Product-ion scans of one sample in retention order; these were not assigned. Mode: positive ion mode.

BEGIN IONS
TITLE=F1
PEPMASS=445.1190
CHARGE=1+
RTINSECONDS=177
143.1581 60
191.9140 70
192.0715 89
192.0882 89
192.1024 63
192.1191 128
192.1447 107
192.1723 93
192.2332 133
262.8606 93
317.7858 75
341.0781 67
341.1347 389
341.2411 58
343.3308 113
348.9380 82
353.4200 62
429.0890 999
END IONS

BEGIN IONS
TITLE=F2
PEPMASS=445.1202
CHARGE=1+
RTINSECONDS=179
192.0515 55
192.0845 83
192.0987 143
192.1314 93
192.1558 125
192.1830 80
192.2474 126
262.8524 97
282.8412 56
317.8137 65
317.8738 54
341.0231 158
341.1615 368
343.3218 117
348.9272 75
353.2886 55
353.3356 84
429.0883 999
END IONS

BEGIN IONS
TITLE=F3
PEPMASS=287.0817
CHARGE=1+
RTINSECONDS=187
92.0446 45
92.0631 81
92.0693 63
92.0758 63
92.1006 83
92.1163 58
92.1280 49
143.1818 61
177.0674 999
191.9669 62
192.0630 45
192.0835 48
192.1062 47
192.1239 81
192.1552 46
192.2012 50
192.2411 67
262.8526 75
END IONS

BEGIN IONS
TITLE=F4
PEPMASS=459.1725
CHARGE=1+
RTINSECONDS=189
173.1250 102
192.0867 115
192.1018 98
192.1654 118
192.1777 109
194.0269 238
197.0920 410
262.8507 102
283.0744 476
326.1349 999
341.0491 92
341.1411 238
341.1752 245
341.2143 111
343.3174 125
353.3194 142
409.7605 120
441.1587 139
END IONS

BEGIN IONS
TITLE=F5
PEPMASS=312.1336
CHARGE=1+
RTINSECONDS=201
92.0885 85
92.0934 112
92.0990 78
92.1196 120
92.1255 61
104.0654 51
143.1796 114
145.0314 68
152.0564 999
163.0423 125
191.9617 83
192.1200 52
192.1825 107
192.1989 83
192.2208 54
192.2473 81
239.7842 104
262.8456 83
END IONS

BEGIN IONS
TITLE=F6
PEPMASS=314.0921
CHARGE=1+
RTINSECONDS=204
92.0806 52
92.0924 138
92.1057 63
92.1125 80
92.1180 93
92.1228 66
94.9901 86
143.0744 56
145.0316 71
152.0565 999
163.0417 118
173.1197 62
192.1056 76
192.1233 50
192.1599 75
192.1976 88
192.2413 91
262.8590 94
END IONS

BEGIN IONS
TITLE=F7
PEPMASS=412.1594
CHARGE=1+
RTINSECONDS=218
192.1584 46
219.1048 140
236.1318 290
282.0941 999
341.1025 123
394.1445 105
END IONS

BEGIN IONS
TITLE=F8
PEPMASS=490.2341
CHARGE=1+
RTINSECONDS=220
173.1158 49
192.1255 57
192.1385 46
192.1592 63
192.1989 85
192.2369 51
264.0900 54
281.1136 999
341.1214 290
341.2267 42
343.3026 70
348.9435 49
353.2979 91
409.7427 77
467.2672 176
474.9460 83
480.8755 60
END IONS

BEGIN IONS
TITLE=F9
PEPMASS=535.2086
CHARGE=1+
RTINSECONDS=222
191.0894 72
192.0957 260
193.1019 115
210.1286 999
END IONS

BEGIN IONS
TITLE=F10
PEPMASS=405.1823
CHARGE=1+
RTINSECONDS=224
191.0922 75
192.0951 259
192.1411 110
192.1636 55
192.1835 55
192.2007 87
192.2198 185
210.1288 999
213.8988 61
262.8458 132
317.7206 68
317.8435 81
317.8873 68
318.0050 53
329.1093 56
341.0052 59
341.1102 395
343.3074 142
END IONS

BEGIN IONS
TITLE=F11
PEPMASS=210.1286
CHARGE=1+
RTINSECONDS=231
53.8971 48
53.9012 56
53.9037 98
53.9096 71
53.9124 77
53.9156 84
53.9184 82
53.9244 59
53.9450 65
53.9484 49
53.9564 59
53.9676 45
92.1302 72
191.0894 242
192.0956 999
192.1894 53
192.2048 49
193.1019 455
END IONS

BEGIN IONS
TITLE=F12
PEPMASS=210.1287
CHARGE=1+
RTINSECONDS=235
53.8935 87
53.8975 138
53.9040 139
53.9094 129
53.9154 138
53.9211 104
53.9262 84
53.9337 103
53.9453 85
92.0897 100
92.1014 104
92.1169 93
92.1272 112
191.0892 226
192.0956 999
192.1880 142
192.2448 100
193.1019 450
END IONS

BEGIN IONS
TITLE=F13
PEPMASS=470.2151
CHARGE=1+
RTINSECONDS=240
191.9519 104
192.0616 101
192.0820 141
192.1129 114
192.1454 104
192.1508 107
192.2099 120
192.2375 99
204.0858 216
239.7646 79
267.1340 999
341.0766 117
341.1172 419
343.3191 103
348.9256 96
460.7330 215
461.2274 187
467.2943 263
END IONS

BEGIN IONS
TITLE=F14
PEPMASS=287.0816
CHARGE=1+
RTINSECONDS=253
92.0424 95
92.0480 81
92.0705 65
92.0780 76
92.0935 46
92.1001 61
92.1232 63
143.1723 50
177.0674 999
192.0038 46
192.0213 72
192.0847 67
192.1437 61
192.1613 58
192.1771 57
262.8520 70
269.1502 94
283.6849 123
END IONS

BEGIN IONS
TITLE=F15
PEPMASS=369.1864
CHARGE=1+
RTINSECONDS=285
92.0763 150
92.0885 124
92.0980 251
92.1077 147
92.1233 103
92.1289 101
94.9847 102
185.0969 999
192.1349 193
192.1844 131
192.2023 157
262.8604 85
283.6855 242
317.7342 89
341.1542 503
343.3299 121
348.9012 115
353.2834 179
END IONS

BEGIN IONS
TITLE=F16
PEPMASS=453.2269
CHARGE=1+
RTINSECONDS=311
173.1212 52
185.1175 109
192.0804 68
192.1264 121
192.1564 51
192.1777 55
192.2028 65
192.2475 59
262.8605 94
274.1115 300
292.1214 531
327.2281 154
328.2119 999
341.1554 245
343.3273 69
353.3103 76
394.1525 134
435.2178 101
END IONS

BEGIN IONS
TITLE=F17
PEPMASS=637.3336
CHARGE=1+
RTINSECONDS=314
341.1220 87
379.2756 56
397.2850 294
443.2904 999
461.3035 56
467.2959 68
508.2556 47
572.3113 54
573.3167 80
591.3280 464
END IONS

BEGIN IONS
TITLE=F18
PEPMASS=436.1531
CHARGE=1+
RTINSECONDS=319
143.1831 52
191.9749 43
192.1474 59
192.1726 113
192.2004 57
195.0661 42
239.7722 44
239.8053 48
262.8695 50
297.1235 92
315.1342 999
317.8021 41
341.0529 44
341.1599 223
343.3374 62
END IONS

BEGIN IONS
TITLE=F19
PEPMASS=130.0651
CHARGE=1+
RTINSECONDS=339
53.8918 80
53.8950 127
53.9013 65
53.9064 106
53.9124 59
53.9179 80
53.9306 55
53.9412 53
84.0443 999
92.0388 69
92.0448 94
92.0523 87
92.0655 118
92.0748 60
92.0965 92
92.1149 51
92.1274 84
95.0535 50
END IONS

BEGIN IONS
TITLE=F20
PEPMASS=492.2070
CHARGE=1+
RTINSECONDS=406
192.1544 50
192.1753 54
192.2149 65
192.2341 125
253.1259 73
262.8492 71
271.1372 100
299.1679 317
316.1537 54
316.1945 999
317.7550 54
341.0507 59
341.1557 244
341.2605 61
343.3153 57
348.9111 59
467.2889 164
474.9092 56
END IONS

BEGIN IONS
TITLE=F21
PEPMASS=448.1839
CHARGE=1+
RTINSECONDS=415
120.1237 46
128.8426 41
139.0263 41
172.9760 44
192.1951 110
192.2245 54
237.1124 477
255.1230 999
262.8430 86
270.2773 65
317.6819 51
341.1933 288
341.3030 48
343.3054 78
353.0132 75
409.4053 52
413.1682 45
431.1590 83
END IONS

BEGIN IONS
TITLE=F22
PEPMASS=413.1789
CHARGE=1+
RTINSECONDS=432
192.1692 40
192.1901 41
237.1462 999
262.8453 42
341.2036 164
343.3063 56
353.3022 44
END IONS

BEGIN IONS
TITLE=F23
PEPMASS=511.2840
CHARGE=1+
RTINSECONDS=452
187.1481 198
192.1935 135
192.2290 179
201.1641 371
211.1482 231
229.1584 265
262.8564 147
331.1910 868
341.1641 508
341.2679 144
343.3189 157
376.2483 999
390.2638 508
424.2492 136
450.2669 398
452.2115 459
467.2943 293
474.9545 115
END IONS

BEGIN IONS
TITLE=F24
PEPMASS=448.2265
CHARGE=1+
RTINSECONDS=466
237.1485 125
262.8628 40
337.2525 160
341.2281 110
412.2845 999
413.1807 172
430.2951 946
END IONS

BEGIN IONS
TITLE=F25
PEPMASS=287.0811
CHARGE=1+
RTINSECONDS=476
92.1113 50
92.1205 60
143.1782 50
177.0674 999
192.1762 49
192.2128 51
241.1940 51
262.8630 47
269.1903 57
END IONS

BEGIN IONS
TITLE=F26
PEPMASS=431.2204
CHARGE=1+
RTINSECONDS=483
162.1125 238
192.1668 102
192.1807 108
192.2159 139
262.8541 135
309.2576 104
310.2609 678
317.9647 96
318.9229 157
320.2458 109
320.9188 313
338.2573 284
341.1648 415
343.3207 148
351.2349 116
355.2631 109
356.2660 999
413.2853 223
END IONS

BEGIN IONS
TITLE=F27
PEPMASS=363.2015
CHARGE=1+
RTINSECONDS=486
92.0806 62
92.1035 137
92.1169 90
92.1241 74
94.9886 62
192.1210 61
192.1429 95
192.1850 84
192.2247 97
251.0762 767
252.0794 999
262.8576 101
317.8463 67
341.1636 60
341.2109 293
343.3250 96
348.9311 64
353.2995 99
END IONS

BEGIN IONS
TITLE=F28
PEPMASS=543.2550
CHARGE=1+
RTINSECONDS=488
192.1581 105
192.2008 116
192.2195 132
262.8516 119
280.8788 80
289.1794 498
307.1903 999
341.0851 79
341.2187 263
341.2602 101
343.3152 129
348.8993 76
353.2912 121
409.7409 85
467.2875 265
474.8972 98
480.8716 74
483.2140 76
END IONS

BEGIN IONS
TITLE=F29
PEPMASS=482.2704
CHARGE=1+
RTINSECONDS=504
192.1742 78
192.2127 71
192.2287 75
253.1955 211
262.8458 87
271.2057 999
289.1809 237
289.2150 95
306.1818 171
341.1737 186
341.1990 184
341.2330 94
343.3090 95
353.3054 66
409.7525 84
447.2345 144
464.2828 860
467.2784 210
END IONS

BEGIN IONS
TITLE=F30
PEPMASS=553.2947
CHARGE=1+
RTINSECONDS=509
187.1478 104
192.1817 97
192.1977 110
192.2315 77
201.1637 575
211.1482 129
229.1590 244
262.8391 100
317.8271 83
331.1906 999
341.1788 100
341.2245 373
341.3321 83
343.3007 113
424.2526 324
467.2686 232
474.9309 103
481.2146 78
END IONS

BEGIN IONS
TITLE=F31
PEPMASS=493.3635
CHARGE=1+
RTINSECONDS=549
192.1222 56
192.1489 83
192.1750 45
192.2282 88
262.8450 65
317.6692 41
317.7599 67
341.1410 53
341.1760 247
343.3049 86
348.9333 47
353.3098 66
409.7587 49
448.3059 999
467.2760 157
474.9405 59
480.8992 63
END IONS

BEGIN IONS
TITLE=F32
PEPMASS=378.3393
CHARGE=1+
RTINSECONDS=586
92.0867 112
92.0928 103
92.1175 213
92.1306 139
192.1642 155
192.1818 168
192.2195 129
211.2063 240
212.2082 132
262.8467 130
313.2375 745
315.2444 364
316.2463 999
317.7219 83
341.1617 87
341.2195 423
343.3097 153
353.2926 82
END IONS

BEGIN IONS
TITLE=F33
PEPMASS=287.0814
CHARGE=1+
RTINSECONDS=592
70.9214 46
92.1107 46
92.1151 47
92.1224 70
143.1786 68
177.0674 999
191.9610 54
192.1760 54
192.1944 60
239.7834 56
262.8583 51
END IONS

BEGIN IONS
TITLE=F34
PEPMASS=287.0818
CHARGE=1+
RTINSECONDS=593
92.0934 48
92.1002 49
92.1155 69
92.1183 71
92.1290 66
94.9907 46
143.0710 41
173.1159 54
177.0674 999
192.1960 75
192.2372 72
262.8544 82
END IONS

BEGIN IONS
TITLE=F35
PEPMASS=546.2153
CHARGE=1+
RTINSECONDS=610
192.1791 144
192.2006 121
192.2219 109
262.8636 140
270.1962 87
270.2370 106
283.6848 315
317.7899 101
317.8422 87
317.9913 99
341.2326 496
343.3305 111
409.3604 106
467.3123 291
474.8893 134
480.4239 98
505.1880 999
523.1947 135
END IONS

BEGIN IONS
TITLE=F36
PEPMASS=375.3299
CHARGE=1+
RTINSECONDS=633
92.0848 62
92.0925 77
92.1096 156
92.1171 59
92.1231 66
92.1285 81
143.0330 58
192.1624 88
192.1977 76
192.2127 61
192.2367 81
211.2063 276
262.8625 83
313.2375 999
317.7788 53
341.2393 287
343.3299 77
348.9252 69
END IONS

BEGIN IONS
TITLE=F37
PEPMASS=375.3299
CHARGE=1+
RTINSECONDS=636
92.0986 186
92.1165 70
92.1216 75
92.1267 102
143.0302 75
143.0370 80
192.1265 89
192.1432 96
192.1798 89
192.2022 98
192.2207 79
211.2066 219
262.8622 107
313.2375 999
317.7313 86
341.1103 62
341.2159 325
343.3276 71
END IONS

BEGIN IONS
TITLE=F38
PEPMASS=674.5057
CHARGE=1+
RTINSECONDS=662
191.7678 81
192.1734 65
192.2107 40
192.2285 42
243.2315 50
262.8555 69
287.2566 68
309.1906 56
341.0880 41
341.2342 205
341.2782 61
343.3214 56
467.2967 132
474.9407 64
503.3056 63
572.1317 151
657.4784 999
672.9053 120
END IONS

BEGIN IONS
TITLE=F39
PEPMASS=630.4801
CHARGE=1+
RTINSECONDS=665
192.1642 43
192.2286 47
243.2320 64
262.8502 63
265.1645 41
287.2590 45
341.2045 168
343.3169 51
459.2820 76
467.2902 110
474.9136 67
569.4280 44
571.7668 47
571.8553 64
572.1254 45
613.4522 999
END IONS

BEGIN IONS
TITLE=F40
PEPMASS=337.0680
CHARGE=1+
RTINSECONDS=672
92.0921 93
92.0968 144
92.1202 196
143.0252 87
192.1693 164
192.1929 164
192.2106 110
192.2235 77
192.2465 200
262.8538 93
304.0906 90
308.0650 393
309.0700 451
317.6653 91
317.8240 77
317.8949 86
317.9875 94
337.0677 999
END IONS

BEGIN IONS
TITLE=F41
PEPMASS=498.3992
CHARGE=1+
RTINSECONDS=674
142.9338 79
192.1550 102
192.1806 155
192.2164 165
262.8577 171
270.2276 103
270.2686 68
317.6768 77
317.8094 74
340.6772 68
341.2617 531
343.3232 165
348.9289 100
352.9977 84
409.4004 92
467.2990 311
474.9233 154
481.3736 999
END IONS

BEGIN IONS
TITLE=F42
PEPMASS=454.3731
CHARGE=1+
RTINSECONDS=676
143.0327 165
185.9944 77
191.7713 144
192.0781 80
192.1435 93
192.1625 165
192.1743 110
192.1974 81
192.2442 195
262.8448 112
310.0799 83
317.7744 121
341.2272 495
343.3081 124
348.9189 118
353.1778 94
363.7896 239
437.3477 999
END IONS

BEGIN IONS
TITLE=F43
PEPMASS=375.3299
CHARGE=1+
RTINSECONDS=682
92.0895 69
92.0949 85
92.1073 79
92.1169 169
143.0271 60
192.1492 78
192.1736 130
192.2139 94
211.2062 234
262.8552 128
313.2378 999
317.7861 97
317.8949 73
317.9955 76
341.1584 84
341.2064 417
343.3210 143
353.0122 63
END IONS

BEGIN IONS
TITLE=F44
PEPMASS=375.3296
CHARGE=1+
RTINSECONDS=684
92.0749 113
92.0850 89
92.0920 119
92.1004 152
92.1105 151
192.1360 150
192.1699 78
192.2127 140
192.2368 75
211.2059 254
262.8555 132
270.2625 162
313.2377 999
317.7365 75
341.1333 85
341.1849 365
343.3233 143
352.9999 121
END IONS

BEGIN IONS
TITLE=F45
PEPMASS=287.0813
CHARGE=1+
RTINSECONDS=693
70.9213 66
92.0726 66
92.0870 42
92.0958 166
92.1031 42
92.1087 80
92.1165 51
92.1213 63
143.0141 52
177.0674 999
192.1086 45
192.1339 89
192.1698 83
192.2067 115
262.8488 92
END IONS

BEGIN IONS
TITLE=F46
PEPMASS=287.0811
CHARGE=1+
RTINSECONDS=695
92.0739 71
92.0876 75
92.0936 180
92.1002 118
92.1075 77
92.1124 162
92.1187 116
120.1052 63
177.0675 999
192.1161 99
192.1362 123
192.1717 69
192.1909 66
192.2153 124
192.2310 91
262.8554 107
270.2296 82
270.2795 83
END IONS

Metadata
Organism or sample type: Homo sapiens
Mass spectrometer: LTQ Orbitrap
Sample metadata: time: 30 min; method: positive ionization, DDA, LTQ Orbitrap; material: urine; treatment: blueberry (Vaccinium corymbosum) supplement
Project: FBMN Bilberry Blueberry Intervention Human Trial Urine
